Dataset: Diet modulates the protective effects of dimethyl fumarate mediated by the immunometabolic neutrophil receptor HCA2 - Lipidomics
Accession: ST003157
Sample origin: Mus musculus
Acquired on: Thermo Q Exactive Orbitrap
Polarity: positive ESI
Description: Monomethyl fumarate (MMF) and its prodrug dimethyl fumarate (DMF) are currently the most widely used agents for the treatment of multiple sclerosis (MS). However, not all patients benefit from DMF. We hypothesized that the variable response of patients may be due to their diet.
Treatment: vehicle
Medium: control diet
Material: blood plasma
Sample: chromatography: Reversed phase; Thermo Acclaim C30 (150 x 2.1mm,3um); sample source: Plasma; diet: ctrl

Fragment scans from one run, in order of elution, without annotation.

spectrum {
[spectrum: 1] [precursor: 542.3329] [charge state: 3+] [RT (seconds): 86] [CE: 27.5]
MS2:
133.015|17
133.086|12
146.820|13
191.059|16
217.783|17
324.749|19
396.991|100
403.903|21
510.157|26
591.643|26
973.032|30
}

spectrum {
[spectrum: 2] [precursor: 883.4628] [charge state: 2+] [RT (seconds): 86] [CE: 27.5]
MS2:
192.000|5
883.472|93
1727.980|100
1728.981|27
}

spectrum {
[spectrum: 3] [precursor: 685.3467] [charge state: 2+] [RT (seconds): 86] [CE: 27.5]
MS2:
133.086|14
147.973|5
685.355|27
1331.745|100
1332.747|12
}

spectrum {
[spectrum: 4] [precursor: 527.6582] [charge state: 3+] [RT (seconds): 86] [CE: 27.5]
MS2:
203.549|60
256.443|68
338.084|82
789.144|89
1222.340|100
}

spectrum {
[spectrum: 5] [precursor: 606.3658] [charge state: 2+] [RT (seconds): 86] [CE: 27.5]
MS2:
87.044|33
89.060|100
91.952|21
113.060|13
133.086|91
177.113|19
192.399|11
276.875|10
440.793|8
441.598|9
510.345|9
732.503|9
909.857|9
1109.379|9
}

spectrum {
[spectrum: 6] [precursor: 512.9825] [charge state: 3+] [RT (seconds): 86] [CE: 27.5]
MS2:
129.353|55
142.324|58
148.218|51
181.185|54
235.090|75
237.600|55
249.419|49
312.746|59
356.885|65
379.790|63
396.992|91
454.947|100
459.663|51
1274.597|60
}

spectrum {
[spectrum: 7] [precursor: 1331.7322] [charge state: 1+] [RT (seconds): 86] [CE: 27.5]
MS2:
91.949|6
147.961|2
147.974|5
184.108|2
221.979|2
422.447|2
504.719|2
526.432|2
956.231|2
1331.744|100
}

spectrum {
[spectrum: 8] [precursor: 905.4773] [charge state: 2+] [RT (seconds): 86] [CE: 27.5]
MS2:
196.892|5
905.486|100
1772.008|92
1773.025|15
}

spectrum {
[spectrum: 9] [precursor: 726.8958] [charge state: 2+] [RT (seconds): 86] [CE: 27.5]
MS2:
133.086|100
177.113|21
365.159|15
409.185|20
453.210|24
497.236|28
541.264|23
585.287|21
933.476|13
1083.556|13
1171.608|42
1215.642|51
1259.654|34
1303.661|21
}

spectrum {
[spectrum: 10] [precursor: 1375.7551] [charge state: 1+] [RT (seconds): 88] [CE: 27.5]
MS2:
152.864|5
533.869|4
865.580|6
1375.772|100
}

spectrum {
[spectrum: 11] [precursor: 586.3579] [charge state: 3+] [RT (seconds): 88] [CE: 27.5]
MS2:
123.453|27
133.087|97
137.320|33
166.401|35
177.112|36
190.364|32
193.972|35
232.034|36
260.211|39
265.127|43
376.435|49
396.993|100
577.169|50
}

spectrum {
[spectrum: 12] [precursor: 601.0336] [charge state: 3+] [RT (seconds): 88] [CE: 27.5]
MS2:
133.086|100
151.502|27
169.586|32
177.112|37
180.844|29
213.986|30
257.815|32
299.144|58
396.991|50
1356.709|49
1794.408|55
}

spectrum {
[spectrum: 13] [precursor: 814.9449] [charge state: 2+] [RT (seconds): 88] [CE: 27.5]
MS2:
133.087|100
177.112|33
409.185|23
497.237|38
541.266|23
585.293|34
629.318|36
1100.332|25
1259.673|37
1303.675|50
1347.709|39
1391.742|56
1435.778|51
1479.794|42
}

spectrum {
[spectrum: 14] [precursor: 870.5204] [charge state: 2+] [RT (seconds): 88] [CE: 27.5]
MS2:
131.070|10
133.086|100
155.070|8
177.112|27
283.175|11
375.200|9
1030.333|10
1076.093|9
1113.344|9
1308.341|9
1595.019|10
1700.942|54
1701.935|46
1702.938|13
}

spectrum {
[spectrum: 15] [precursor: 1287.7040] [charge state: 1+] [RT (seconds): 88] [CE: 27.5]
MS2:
91.950|15
143.080|5
197.846|5
369.817|5
404.888|5
1287.720|100
}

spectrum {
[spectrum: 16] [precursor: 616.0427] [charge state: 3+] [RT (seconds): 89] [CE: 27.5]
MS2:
133.086|100
172.732|19
177.112|39
248.455|27
275.223|27
280.439|25
371.368|27
407.885|36
514.399|35
598.249|29
623.892|31
}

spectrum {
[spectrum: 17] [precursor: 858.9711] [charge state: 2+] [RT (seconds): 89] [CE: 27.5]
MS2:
133.086|100
144.843|20
247.671|24
320.107|23
338.972|25
348.048|29
456.974|27
497.230|35
541.270|34
682.496|31
1435.760|45
1462.098|35
1479.791|67
1523.825|38
}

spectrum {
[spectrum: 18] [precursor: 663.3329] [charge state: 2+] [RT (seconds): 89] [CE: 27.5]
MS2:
91.951|26
104.316|7
133.086|40
147.500|6
177.113|11
275.066|6
299.139|10
314.363|7
495.265|10
551.326|14
712.445|8
712.588|9
1287.714|100
1288.716|9
}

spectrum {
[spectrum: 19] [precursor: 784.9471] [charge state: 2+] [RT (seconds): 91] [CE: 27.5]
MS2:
108.775|17
133.086|100
135.533|15
137.078|17
143.362|17
160.305|18
230.841|20
235.767|20
313.235|24
1163.590|39
1200.685|39
1287.712|32
}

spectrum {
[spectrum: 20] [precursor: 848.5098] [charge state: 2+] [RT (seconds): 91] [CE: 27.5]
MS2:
117.091|6
131.071|7
132.239|6
133.086|100
177.112|27
195.348|7
371.231|12
517.253|10
980.758|10
982.055|12
1657.918|23
}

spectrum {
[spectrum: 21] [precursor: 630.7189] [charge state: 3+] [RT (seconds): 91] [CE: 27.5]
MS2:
133.086|100
146.721|35
158.110|32
174.538|32
209.224|31
368.706|39
382.907|41
441.056|37
685.660|42
1308.574|57
}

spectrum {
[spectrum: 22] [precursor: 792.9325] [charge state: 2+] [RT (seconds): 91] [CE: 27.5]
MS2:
133.086|100
345.316|32
497.239|37
690.284|42
1391.736|62
}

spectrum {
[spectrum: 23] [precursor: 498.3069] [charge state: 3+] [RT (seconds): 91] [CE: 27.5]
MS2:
122.187|65
132.470|51
148.871|61
184.074|100
240.386|53
407.741|53
427.808|58
466.256|91
715.072|71
777.825|62
1322.077|74
}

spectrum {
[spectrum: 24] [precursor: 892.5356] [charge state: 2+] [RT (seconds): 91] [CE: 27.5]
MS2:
126.934|14
133.086|100
149.995|16
156.847|16
177.113|46
407.014|22
676.337|29
}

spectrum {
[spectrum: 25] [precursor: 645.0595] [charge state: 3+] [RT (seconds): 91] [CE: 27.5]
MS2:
133.086|9
247.008|4
262.178|4
302.202|4
353.028|100
371.041|5
513.213|5
970.578|7
1786.214|7
1820.541|7
}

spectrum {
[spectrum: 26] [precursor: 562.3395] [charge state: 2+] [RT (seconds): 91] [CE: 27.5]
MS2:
91.948|34
91.954|100
112.251|18
187.171|24
240.645|18
387.728|21
409.997|20
728.646|23
1087.410|21
}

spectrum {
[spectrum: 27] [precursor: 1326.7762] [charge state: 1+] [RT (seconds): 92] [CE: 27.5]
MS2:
91.951|100
112.866|14
133.085|17
139.047|15
201.148|16
361.921|18
435.892|16
917.169|17
1203.481|18
}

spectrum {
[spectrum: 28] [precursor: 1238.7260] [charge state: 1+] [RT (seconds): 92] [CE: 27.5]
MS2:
89.060|42
91.950|100
115.917|19
133.086|39
172.184|15
245.217|14
358.950|15
468.297|17
473.473|15
479.850|15
}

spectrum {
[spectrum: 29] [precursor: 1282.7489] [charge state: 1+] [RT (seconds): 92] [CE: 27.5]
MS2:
89.060|71
90.904|32
91.952|100
99.068|29
133.086|79
275.990|32
503.562|39
682.064|34
761.545|34
1278.366|37
}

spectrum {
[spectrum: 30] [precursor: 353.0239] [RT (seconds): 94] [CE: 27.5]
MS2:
223.131|72
225.110|61
265.048|71
309.037|100
}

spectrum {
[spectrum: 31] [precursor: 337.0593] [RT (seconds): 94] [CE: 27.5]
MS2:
91.950|8
132.004|6
138.054|6
175.047|4
178.009|4
203.078|8
204.025|28
217.057|4
221.089|5
233.052|5
247.067|8
279.057|16
293.073|3
337.063|100
}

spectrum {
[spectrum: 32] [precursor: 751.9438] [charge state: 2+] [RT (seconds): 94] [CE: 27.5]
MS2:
111.044|13
131.071|12
133.086|100
157.997|11
177.113|23
195.101|10
389.425|11
427.111|12
687.283|11
776.920|11
782.328|14
847.567|12
1094.142|13
1464.771|12
}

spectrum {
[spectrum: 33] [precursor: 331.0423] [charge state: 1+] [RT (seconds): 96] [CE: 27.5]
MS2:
56.965|10
199.076|18
201.055|10
217.087|19
225.055|44
243.066|77
261.076|14
266.083|18
269.045|37
284.095|11
287.055|100
305.067|48
310.072|12
331.046|36
}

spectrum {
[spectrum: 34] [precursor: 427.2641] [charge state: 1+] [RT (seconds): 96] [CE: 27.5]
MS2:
427.268|100
}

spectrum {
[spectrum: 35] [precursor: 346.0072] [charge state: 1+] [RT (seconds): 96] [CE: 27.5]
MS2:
53.954|30
66.083|26
91.949|100
96.858|29
179.143|83
233.044|36
301.992|39
302.031|87
}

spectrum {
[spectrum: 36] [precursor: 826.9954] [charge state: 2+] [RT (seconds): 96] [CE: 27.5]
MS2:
131.967|10
133.086|100
160.693|11
161.915|12
163.535|11
177.113|39
194.299|14
276.087|14
301.908|15
309.427|19
1160.612|21
1457.187|23
}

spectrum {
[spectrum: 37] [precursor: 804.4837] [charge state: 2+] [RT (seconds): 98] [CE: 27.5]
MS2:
132.674|12
133.086|100
139.379|11
143.360|12
177.112|30
213.936|15
332.114|17
387.522|19
409.788|19
1346.011|23
}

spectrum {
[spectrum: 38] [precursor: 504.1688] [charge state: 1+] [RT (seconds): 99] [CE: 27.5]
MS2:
125.016|7
146.060|75
175.087|5
179.063|6
203.119|8
238.100|7
267.081|100
298.123|8
504.171|15
}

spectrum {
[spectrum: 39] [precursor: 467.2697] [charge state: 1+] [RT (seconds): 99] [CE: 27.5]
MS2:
51.919|6
52.051|3
52.059|2
58.064|3
91.953|4
467.274|100
}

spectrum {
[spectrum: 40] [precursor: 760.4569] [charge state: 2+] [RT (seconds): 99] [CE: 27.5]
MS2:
109.877|14
113.059|9
114.751|9
117.221|9
124.447|8
133.086|100
136.447|10
250.559|9
507.281|12
876.942|12
1016.682|12
1149.422|13
1185.990|11
}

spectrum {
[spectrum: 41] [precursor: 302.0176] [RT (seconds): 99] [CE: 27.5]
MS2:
91.953|4
112.100|9
158.060|8
227.119|100
270.125|90
}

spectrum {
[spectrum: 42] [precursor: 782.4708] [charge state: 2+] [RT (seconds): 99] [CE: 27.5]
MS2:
133.086|100
158.980|13
160.750|15
177.112|36
201.113|14
233.390|16
266.137|16
420.783|20
480.420|18
482.095|23
758.945|21
1100.599|23
1134.068|25
1405.224|23
}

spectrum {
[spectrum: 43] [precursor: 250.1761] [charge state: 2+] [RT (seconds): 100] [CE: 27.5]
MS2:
69.649|1
71.088|1
85.725|1
91.953|1
129.735|1
198.698|1
203.703|1
209.055|2
250.179|100
262.884|1
264.431|1
372.345|1
}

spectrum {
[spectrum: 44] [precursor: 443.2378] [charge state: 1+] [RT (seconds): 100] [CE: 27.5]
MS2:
85.029|54
85.920|21
91.951|100
192.808|32
243.991|25
428.964|26
443.241|79
}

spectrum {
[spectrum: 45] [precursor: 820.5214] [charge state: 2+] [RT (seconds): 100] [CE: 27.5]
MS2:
129.282|21
133.086|100
141.460|22
226.835|24
279.233|39
488.789|32
538.883|37
752.351|47
974.039|39
1263.902|43
}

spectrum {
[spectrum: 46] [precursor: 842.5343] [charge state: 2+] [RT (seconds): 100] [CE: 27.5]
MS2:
133.086|100
141.826|23
197.066|26
209.008|31
215.652|27
305.998|30
491.476|35
}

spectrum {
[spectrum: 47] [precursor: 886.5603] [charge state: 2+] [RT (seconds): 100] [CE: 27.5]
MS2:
130.088|25
133.085|100
219.577|38
279.233|54
618.776|58
630.088|52
656.929|50
860.791|58
925.441|53
1174.177|61
}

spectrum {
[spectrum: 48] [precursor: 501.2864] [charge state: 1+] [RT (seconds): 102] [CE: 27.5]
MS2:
85.956|4
91.949|6
111.922|4
122.072|10
134.140|4
139.098|9
167.094|6
219.175|83
265.112|16
268.858|4
283.123|50
292.936|4
445.234|7
501.290|100
}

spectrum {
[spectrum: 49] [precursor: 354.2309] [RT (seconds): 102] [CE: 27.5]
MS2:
55.928|1
71.022|1
91.951|1
117.877|1
138.077|1
181.786|1
354.234|100
}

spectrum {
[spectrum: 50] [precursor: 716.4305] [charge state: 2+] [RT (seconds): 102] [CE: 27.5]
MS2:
115.611|15
117.560|16
119.753|15
128.173|14
131.071|17
133.087|100
138.314|15
177.112|29
202.506|15
231.767|15
440.038|17
612.101|16
636.438|16
1066.637|18
}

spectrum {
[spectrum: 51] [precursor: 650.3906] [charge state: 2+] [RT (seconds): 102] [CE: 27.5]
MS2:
91.953|100
221.551|50
314.220|45
521.756|48
554.352|46
593.970|44
1011.472|49
}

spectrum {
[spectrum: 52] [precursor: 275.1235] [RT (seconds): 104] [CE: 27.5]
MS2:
91.953|8
205.123|7
275.126|100
}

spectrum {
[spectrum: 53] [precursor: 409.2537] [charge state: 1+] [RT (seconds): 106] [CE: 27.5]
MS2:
66.949|1
91.952|2
180.063|1
209.003|1
322.402|1
409.257|100
}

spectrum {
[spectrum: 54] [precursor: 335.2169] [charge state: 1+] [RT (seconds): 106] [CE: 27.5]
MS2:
91.951|5
143.892|3
208.934|3
238.980|3
335.219|100
}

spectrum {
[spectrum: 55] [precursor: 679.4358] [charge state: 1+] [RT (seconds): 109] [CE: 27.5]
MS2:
56.010|5
89.060|12
91.861|6
91.950|7
153.909|6
502.690|7
679.442|100
}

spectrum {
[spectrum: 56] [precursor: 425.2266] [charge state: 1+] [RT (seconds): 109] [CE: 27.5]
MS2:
91.951|100
165.856|58
198.048|46
}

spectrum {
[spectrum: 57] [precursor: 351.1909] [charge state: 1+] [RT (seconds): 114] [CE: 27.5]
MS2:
91.949|100
252.816|74
316.252|78
}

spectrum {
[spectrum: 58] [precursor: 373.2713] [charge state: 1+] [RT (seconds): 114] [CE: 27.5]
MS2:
85.029|20
91.950|23
294.317|17
355.265|100
373.276|32
}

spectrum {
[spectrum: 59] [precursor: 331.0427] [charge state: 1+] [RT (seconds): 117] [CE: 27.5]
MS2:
94.045|33
243.066|100
287.055|75
}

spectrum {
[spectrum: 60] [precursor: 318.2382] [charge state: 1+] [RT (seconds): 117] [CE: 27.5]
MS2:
51.987|1
60.049|1
91.952|3
318.241|100
}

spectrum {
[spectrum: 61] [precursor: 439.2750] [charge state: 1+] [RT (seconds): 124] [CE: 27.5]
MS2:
219.175|100
221.111|30
439.278|10
}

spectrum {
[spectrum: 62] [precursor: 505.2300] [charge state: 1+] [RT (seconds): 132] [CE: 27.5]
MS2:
60.891|14
91.951|36
146.982|57
214.966|14
219.109|15
341.776|13
395.870|13
505.234|100
}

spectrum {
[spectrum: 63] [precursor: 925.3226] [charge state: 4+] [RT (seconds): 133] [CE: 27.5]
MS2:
276.620|40
285.766|37
307.263|58
309.280|100
387.979|47
437.742|49
879.376|54
2093.650|56
2852.962|75
}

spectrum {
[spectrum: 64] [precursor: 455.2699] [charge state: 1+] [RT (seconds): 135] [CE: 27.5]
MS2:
120.081|24
219.175|100
237.106|17
455.274|11
}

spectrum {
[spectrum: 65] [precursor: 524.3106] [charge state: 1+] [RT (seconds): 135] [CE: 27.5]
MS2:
51.043|18
86.097|64
91.951|59
104.108|32
181.027|25
184.074|37
243.825|21
246.008|23
265.943|21
524.314|100
}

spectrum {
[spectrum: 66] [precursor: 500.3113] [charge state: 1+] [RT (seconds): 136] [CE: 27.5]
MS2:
54.016|6
86.097|72
91.952|26
108.026|7
125.000|10
163.016|14
176.044|7
217.786|8
304.728|8
323.755|7
378.297|8
441.247|16
500.315|100
}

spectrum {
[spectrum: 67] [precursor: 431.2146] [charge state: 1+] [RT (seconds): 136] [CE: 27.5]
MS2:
91.949|12
91.954|14
146.982|48
196.875|8
275.967|10
285.244|47
414.275|10
431.218|100
}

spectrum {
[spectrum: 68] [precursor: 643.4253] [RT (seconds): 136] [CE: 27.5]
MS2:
86.097|18
91.951|66
134.847|14
186.150|18
196.134|73
214.144|76
218.960|14
265.009|21
283.019|100
361.275|18
421.883|18
433.758|14
463.224|35
508.997|16
}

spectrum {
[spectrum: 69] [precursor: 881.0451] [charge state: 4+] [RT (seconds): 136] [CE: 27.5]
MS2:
309.278|98
315.002|59
1535.114|93
1810.982|83
3211.897|99
3285.257|100
}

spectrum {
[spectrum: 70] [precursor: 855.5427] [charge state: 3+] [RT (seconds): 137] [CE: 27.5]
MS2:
177.113|68
181.418|29
183.066|28
271.988|28
309.281|100
356.188|35
444.440|32
466.936|34
508.978|68
965.558|46
1139.282|49
1363.936|46
}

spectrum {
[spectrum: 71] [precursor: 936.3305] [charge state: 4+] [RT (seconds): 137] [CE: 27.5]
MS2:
309.281|100
332.707|36
641.628|40
1598.362|59
1766.004|45
2264.557|53
2743.062|56
}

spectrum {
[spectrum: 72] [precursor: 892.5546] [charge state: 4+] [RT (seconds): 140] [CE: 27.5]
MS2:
309.280|100
327.201|30
347.131|27
472.446|34
1330.485|37
1652.013|39
2045.010|38
}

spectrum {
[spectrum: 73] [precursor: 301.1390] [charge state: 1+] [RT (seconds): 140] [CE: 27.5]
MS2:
60.069|20
68.982|20
72.902|18
76.025|18
91.948|43
91.954|43
94.077|23
100.096|22
137.919|22
148.054|23
228.814|29
301.142|100
}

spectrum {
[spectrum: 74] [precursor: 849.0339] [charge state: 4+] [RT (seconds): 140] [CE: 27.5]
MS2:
236.120|27
239.148|37
309.279|100
310.285|37
447.845|29
509.017|42
608.411|37
1057.502|40
}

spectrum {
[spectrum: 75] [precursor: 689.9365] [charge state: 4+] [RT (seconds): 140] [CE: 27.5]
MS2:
198.185|66
198.887|48
305.848|60
309.279|90
383.702|71
404.729|73
479.799|75
511.062|100
530.538|73
565.066|78
788.857|87
910.304|83
1235.707|86
}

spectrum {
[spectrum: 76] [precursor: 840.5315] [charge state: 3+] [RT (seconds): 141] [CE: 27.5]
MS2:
177.112|53
179.611|17
216.591|17
309.278|100
310.283|28
310.321|22
426.414|23
465.420|24
593.586|23
1068.463|27
1285.318|26
1356.611|28
1755.116|32
}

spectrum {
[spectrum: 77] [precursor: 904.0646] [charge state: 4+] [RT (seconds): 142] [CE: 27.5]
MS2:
283.176|30
309.280|100
326.112|24
508.985|36
568.347|34
590.329|37
591.620|32
893.903|32
3056.677|42
3244.798|39
}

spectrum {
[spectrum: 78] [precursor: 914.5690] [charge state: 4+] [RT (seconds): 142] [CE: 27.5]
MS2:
283.177|14
309.279|100
310.284|18
327.206|15
568.343|40
569.346|41
665.908|23
1013.736|17
1239.845|18
1392.676|19
2601.835|21
}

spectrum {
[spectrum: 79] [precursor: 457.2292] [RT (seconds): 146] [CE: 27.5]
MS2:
91.949|18
91.954|12
146.982|60
216.755|11
245.854|11
311.259|31
457.233|100
}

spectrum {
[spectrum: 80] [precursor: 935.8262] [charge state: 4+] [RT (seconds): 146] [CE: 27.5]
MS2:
267.316|11
309.280|46
568.339|100
1758.975|18
2730.540|16
}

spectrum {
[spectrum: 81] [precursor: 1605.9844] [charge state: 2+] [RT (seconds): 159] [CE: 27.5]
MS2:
483.250|78
484.253|27
507.250|44
508.254|16
542.323|100
543.326|35
566.324|50
567.330|15
1061.658|7
1085.661|5
}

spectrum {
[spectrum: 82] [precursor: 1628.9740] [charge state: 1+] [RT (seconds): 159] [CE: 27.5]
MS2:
149.095|7
173.289|8
483.247|80
507.251|100
542.324|55
566.328|46
}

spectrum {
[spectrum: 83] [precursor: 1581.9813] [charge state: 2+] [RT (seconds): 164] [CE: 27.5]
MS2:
483.250|80
484.252|22
542.324|100
543.328|35
1061.657|6
1062.657|6
}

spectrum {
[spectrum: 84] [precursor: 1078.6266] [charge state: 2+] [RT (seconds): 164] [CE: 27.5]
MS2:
184.074|44
483.249|64
484.256|23
499.224|100
500.227|61
502.333|18
520.344|20
542.325|33
543.328|14
544.344|11
558.296|87
559.300|80
574.261|39
677.364|17
}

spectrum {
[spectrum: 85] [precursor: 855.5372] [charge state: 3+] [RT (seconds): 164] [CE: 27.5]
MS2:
177.113|29
199.096|8
283.175|7
283.264|6
307.265|6
309.280|100
310.283|19
327.204|10
353.307|6
381.259|5
419.227|8
729.180|7
1128.938|7
1172.404|6
}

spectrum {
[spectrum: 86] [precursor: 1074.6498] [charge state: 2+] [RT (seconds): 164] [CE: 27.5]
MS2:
204.592|6
309.284|6
337.275|7
355.448|6
483.250|100
484.256|24
485.255|7
507.251|25
508.256|10
542.322|63
543.327|24
566.325|19
935.622|7
2080.460|8
}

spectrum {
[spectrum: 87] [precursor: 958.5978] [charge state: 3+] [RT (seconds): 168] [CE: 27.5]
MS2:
309.280|100
310.283|22
318.181|6
371.230|7
1323.674|8
2467.994|9
2510.891|9
}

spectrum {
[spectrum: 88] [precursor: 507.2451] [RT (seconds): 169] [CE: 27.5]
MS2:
51.052|20
74.000|24
91.953|54
146.982|67
280.171|26
297.752|30
421.494|28
457.668|28
507.248|100
}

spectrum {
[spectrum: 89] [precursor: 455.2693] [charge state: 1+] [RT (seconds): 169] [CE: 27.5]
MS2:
85.053|25
90.038|5
120.081|34
146.060|18
152.053|20
175.087|8
189.103|12
203.119|54
235.091|85
236.099|78
237.106|8
343.148|6
399.211|100
455.274|6
}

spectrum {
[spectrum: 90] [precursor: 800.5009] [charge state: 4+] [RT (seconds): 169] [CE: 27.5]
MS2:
221.138|9
244.431|7
283.174|10
301.046|7
309.280|100
310.283|23
327.202|11
341.977|8
360.766|8
371.229|9
481.066|8
790.581|9
2492.598|12
2992.367|13
}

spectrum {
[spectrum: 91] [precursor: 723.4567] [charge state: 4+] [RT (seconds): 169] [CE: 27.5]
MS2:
214.971|7
221.100|7
221.139|9
248.229|8
283.176|9
283.265|25
309.279|100
310.284|20
381.761|12
406.236|9
442.891|10
2424.388|14
}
